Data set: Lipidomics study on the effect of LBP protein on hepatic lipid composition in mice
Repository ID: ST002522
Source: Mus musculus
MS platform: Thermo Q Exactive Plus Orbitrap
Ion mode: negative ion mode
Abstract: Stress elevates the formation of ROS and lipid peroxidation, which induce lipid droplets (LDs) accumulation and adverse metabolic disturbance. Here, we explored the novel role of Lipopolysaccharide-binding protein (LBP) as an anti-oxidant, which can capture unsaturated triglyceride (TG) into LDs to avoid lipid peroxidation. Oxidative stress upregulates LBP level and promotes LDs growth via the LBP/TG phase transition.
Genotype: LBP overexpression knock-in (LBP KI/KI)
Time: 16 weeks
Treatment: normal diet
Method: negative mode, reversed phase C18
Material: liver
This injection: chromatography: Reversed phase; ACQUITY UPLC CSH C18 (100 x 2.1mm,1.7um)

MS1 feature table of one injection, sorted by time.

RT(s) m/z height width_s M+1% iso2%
767 207.1008 3.8e4 40 - -
767 238.8684 3.7e4 12 - -
769 844.6398 1.8e5 7 - -
769 936.5759 1.6e5 7 61 -
769 922.6556 1.2e5 6 - -
769 846.6369 7.9e4 6 - -
769 400.8450 6.2e4 121 - -
769 515.8931 4.8e4 104 - -
769 452.8615 4.2e4 54 - -
769 786.7722 3.7e4 8 - -
770 859.6862 1.2e5 7 51 -
770 215.0672 4.6e4 11 - -
770 860.7776 4.0e4 21 - -
771 707.5905 2.8e5 6 48 -
771 758.5876 7.4e4 6 - -
771 214.9888 3.8e4 36 - -
773 896.6395 2.3e5 7 47 -
773 526.8645 6.0e4 11 - -
773 262.7670 5.6e4 59 - -
773 356.9199 3.9e4 14 - -
773 311.9323 3.8e4 25 - -
774 833.6706 1.8e5 7 36 -
774 468.8322 5.8e4 119 - -
774 249.1477 4.3e4 90 - -
774 479.8654 4.2e4 48 - -
774 247.9810 3.7e4 58 - -
776 254.9150 2.3e5 241 - -
776 644.8468 6.8e4 47 - -
776 272.8335 5.4e4 61 - -
776 460.8221 4.3e4 62 - -
776 676.7939 4.1e4 37 - -
776 458.8619 3.9e4 17 - -
776 494.8337 3.9e4 59 - -
777 871.6868 7.2e4 5 55 -
777 264.9327 4.4e4 80 - -
777 501.8571 4.0e4 11 - -
777 299.9585 3.9e4 17 - -
778 798.8075 3.9e4 10 - -
780 650.7939 5.1e4 57 - -
780 227.1634 4.1e4 160 - -
781 877.6975 9.8e4 8 - -
781 352.9095 4.5e4 26 - -
781 336.8919 4.1e4 21 - -
781 364.9356 3.8e4 16 - -
782 1049.6332 2.1e5 8 66 -
782 1117.6185 1.3e5 7 51 -
782 903.6290 9.5e4 8 59 -
782 835.6423 9.2e4 7 74 54
782 971.6161 7.3e4 7 - -
782 1039.6034 6.5e4 6 - -
782 1185.6054 6.0e4 7 - -
782 214.9923 5.3e4 36 - -
782 1111.6021 4.8e4 6 - -
782 605.8848 4.2e4 59 - -
784 1059.5887 5.8e4 6 - -
785 332.8577 4.7e4 61 - -
785 634.8870 4.2e4 68 - -
785 493.8495 4.1e4 47 - -
787 562.8214 3.9e4 21 - -
788 858.6636 1.2e5 7 48 -
788 760.8384 5.6e4 55 - -
791 719.4916 6.3e4 15 - -
791 728.8081 5.8e4 37 - -
791 594.8468 5.1e4 23 - -
792 538.8566 4.0e4 29 - -
793 792.5336 2.7e5 7 55 -
793 710.6268 1.8e5 7 55 -
793 890.6900 1.3e5 6 47 -
793 700.5979 1.1e5 5 54 -
795 411.8783 6.9e4 150 - -
795 364.8751 4.5e4 29 - -
795 844.8001 4.0e4 5 - -
796 668.5721 1.6e5 7 - -
796 404.8792 9.1e4 219 - -
796 740.8427 4.1e4 54 - -
796 203.0907 3.8e4 32 - -
798 684.6108 1.9e5 7 - -
798 674.5823 7.5e4 5 - -
798 370.8839 5.5e4 213 - -
798 214.9495 5.3e4 62 - -
798 424.9084 4.6e4 148 - -
798 394.8504 4.3e4 40 - -
798 434.8596 3.8e4 55 - -
798 248.8853 3.7e4 93 - -
799 766.5174 2.3e5 7 49 -
799 790.5178 6.8e4 6 - -
799 618.8470 5.7e4 57 - -
799 686.8334 4.9e4 132 - -
799 766.7809 3.7e4 13 - -
800 642.5566 1.8e5 7 - -
800 669.5755 1.0e5 10 59 -
800 644.5555 7.2e4 6 - -
800 827.3863 5.8e4 21 - -
800 582.8056 4.8e4 98 - -
800 608.8885 3.9e4 7 - -
802 215.0287 4.9e4 23 - -
802 604.8064 4.6e4 143 - -
803 634.8207 7.2e4 226 - -
803 587.6869 7.1e4 17 - -
803 639.8526 4.6e4 39 - -
